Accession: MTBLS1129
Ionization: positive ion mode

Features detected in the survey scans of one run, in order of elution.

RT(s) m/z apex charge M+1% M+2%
681 241.979 4.1e3 - - -
682 266.882 3.9e3 - - -
682 234.946 3.9e3 - - -
682 288.923 2.5e3 - - -
682 273.951 5.3e3 - - -
682 139.018 2.2e3 - - -
682 347.822 2.0e3 - - -
682 272.933 4.5e3 - - -
682 220.166 4.3e3 - - -
683 229.139 2.7e3 - - -
683 339.071 2.5e3 - - -
683 275.888 2.6e3 - - -
683 259.892 3.5e3 - - -
684 241.979 4.7e3 - - -
684 261.898 4.5e3 - - -
684 300.074 2.0e3 - - -
684 255.013 2.8e3 - - -
685 231.907 4.9e3 - - -
685 334.868 2.0e3 - - -
686 184.989 3.1e3 - - -
686 115.964 2.3e3 - - -
686 249.918 2.0e3 - - -
686 247.891 5.0e3 - - -
686 232.930 5.0e3 - - -
686 280.873 2.5e3 - - -
686 193.934 2.0e3 - - -
686 126.995 4.8e3 - - -
686 147.038 3.5e3 - - -
686 216.086 3.3e3 - - -
687 265.903 2.0e3 - - -
687 273.951 5.2e3 - - -
687 258.883 3.7e3 - - -
687 165.047 7.0e3 - - -
687 129.980 4.8e3 - - -
687 334.874 2.2e3 - - -
687 272.933 5.1e3 - - -
687 261.898 4.6e3 - - -
687 279.907 3.0e3 - - -
687 168.565 2.2e3 - - -
687 166.471 2.1e3 - - -
688 255.010 3.2e3 - - -
688 259.892 2.8e3 - - -
688 238.071 2.3e3 - - -
688 295.873 2.1e3 - - -
689 132.903 3.1e3 - - -
689 321.895 2.3e3 - - -
689 223.987 2.1e3 - - -
690 368.843 7.9e3 - - -
690 361.869 3.4e3 - - -
690 192.937 3.3e3 - - -
691 147.034 3.6e3 - - -
691 234.946 2.9e3 - - -
691 132.901 3.0e3 - - -
691 265.903 2.0e3 - - -
691 215.927 1.9e3 - - -
691 220.166 4.7e3 - - -
692 258.887 3.3e3 - - -
692 276.899 2.7e3 - - -
693 186.959 3.8e3 - - -
693 239.966 3.7e3 - - -
693 168.566 2.3e3 - - -
693 223.990 2.2e3 - - -
693 219.899 5.8e3 - - -
693 229.142 2.8e3 - - -
694 321.898 2.3e3 - - -
694 232.927 4.9e3 - - -
694 260.922 3.0e3 - - -
694 219.896 5.0e3 - - -
694 266.878 3.6e3 - - -
695 216.086 3.3e3 - - -
696 168.568 2.1e3 - - -
696 276.899 2.6e3 - - -
697 165.047 8.1e3 - - -
697 147.034 3.6e3 - - -
697 229.139 2.9e3 - - -
697 238.068 2.2e3 - - -
697 247.891 4.3e3 - - -
697 248.900 3.2e3 - - -
697 255.013 2.8e3 - - -
697 325.871 2.7e3 - - -
698 219.153 2.4e3 - - -
698 314.015 2.1e3 - - -
698 273.955 4.8e3 - - -
698 317.051 2.5e3 - - -
698 290.945 3.3e3 - - -
698 279.907 3.0e3 - - -
698 215.924 2.5e3 - - -
699 261.898 5.1e3 - - -
699 237.074 5.5e3 - - -
699 238.071 2.2e3 - - -
699 126.991 5.0e3 - - -
699 258.887 2.5e3 - - -
700 156.966 3.4e3 - - -
700 146.975 3.3e3 - - -
700 223.987 2.1e3 - - -
701 290.941 3.5e3 - - -
701 249.918 2.3e3 - - -
701 272.933 5.9e3 - - -
701 219.156 2.4e3 - - -
701 219.896 5.2e3 - - -
701 260.925 2.9e3 - - -
701 234.943 2.5e3 - - -
701 276.895 2.0e3 - - -
702 323.877 2.4e3 - - -
702 223.063 2.0e3 - - -
702 219.899 4.7e3 - - -
702 229.139 2.7e3 - - -
702 145.005 2.1e3 - - -
703 247.891 4.3e3 - - -
703 257.975 2.7e3 - - -
704 219.153 2.3e3 - - -
704 317.054 2.2e3 - - -
704 168.565 2.2e3 - - -
704 237.077 4.5e3 - - -
704 323.886 2.0e3 - - -
704 241.976 6.0e3 - - -
704 266.878 3.6e3 - - -
705 217.955 2.4e3 - - -
705 189.961 2.5e3 - - -
705 249.922 2.5e3 - - -
705 232.927 4.7e3 - - -
705 247.894 4.1e3 - - -
705 239.966 4.1e3 - - -
705 219.156 2.3e3 - - -
706 147.034 3.6e3 - - -
706 260.925 3.1e3 - - -
706 247.891 3.9e3 - - -
706 279.913 3.2e3 - - -
706 234.946 3.2e3 - - -
707 171.992 2.6e3 - - -
707 255.010 3.5e3 - - -
708 314.016 2.0e3 - - -
708 241.979 6.4e3 - - -
708 256.954 2.6e3 - - -
708 217.955 2.1e3 - - -
708 307.908 4.7e3 - - -
709 147.038 4.2e3 - - -
709 238.068 2.3e3 - - -
709 223.066 2.1e3 - - -
709 168.568 2.0e3 - - -
709 219.899 4.8e3 - - -
709 261.895 4.1e3 - - -
709 264.900 2.0e3 - - -
709 237.074 5.6e3 - - -
709 232.927 5.1e3 - - -
709 266.882 3.4e3 - - -
710 248.900 3.1e3 - - -
710 260.922 2.8e3 - - -
710 219.153 2.4e3 - - -
711 241.979 5.8e3 - - -
711 218.974 5.2e3 - - -
711 261.898 4.0e3 - - -
711 323.876 2.0e3 - - -
711 266.878 3.8e3 - - -
711 189.963 2.4e3 - - -
711 126.990 5.2e3 - - -
711 184.986 2.4e3 - - -
712 126.992 4.9e3 - - -
712 238.071 2.5e3 - - -
712 247.894 4.3e3 - - -
712 317.052 2.3e3 - - -
712 309.936 2.2e3 - - -
713 229.139 3.1e3 - - -
713 257.975 2.6e3 - - -
714 216.089 3.6e3 - - -
714 234.943 2.1e3 - - -
714 237.074 5.3e3 - - -
714 219.896 4.3e3 - - -
714 290.945 3.8e3 - - -
714 248.897 2.5e3 - - -
714 219.156 2.4e3 - - -
714 168.567 2.1e3 - - -
714 249.918 2.3e3 - - -
714 215.924 2.1e3 - - -
714 104.010 2.0e3 - - -
715 220.169 4.6e3 - - -
715 247.891 3.7e3 - - -
715 261.898 3.9e3 - - -
715 257.979 2.4e3 - - -
716 218.974 4.3e3 - - -
716 184.987 2.2e3 - - -
717 229.142 2.9e3 - - -
718 273.951 5.1e3 - - -
718 238.068 2.4e3 - - -
718 216.086 3.6e3 - - -
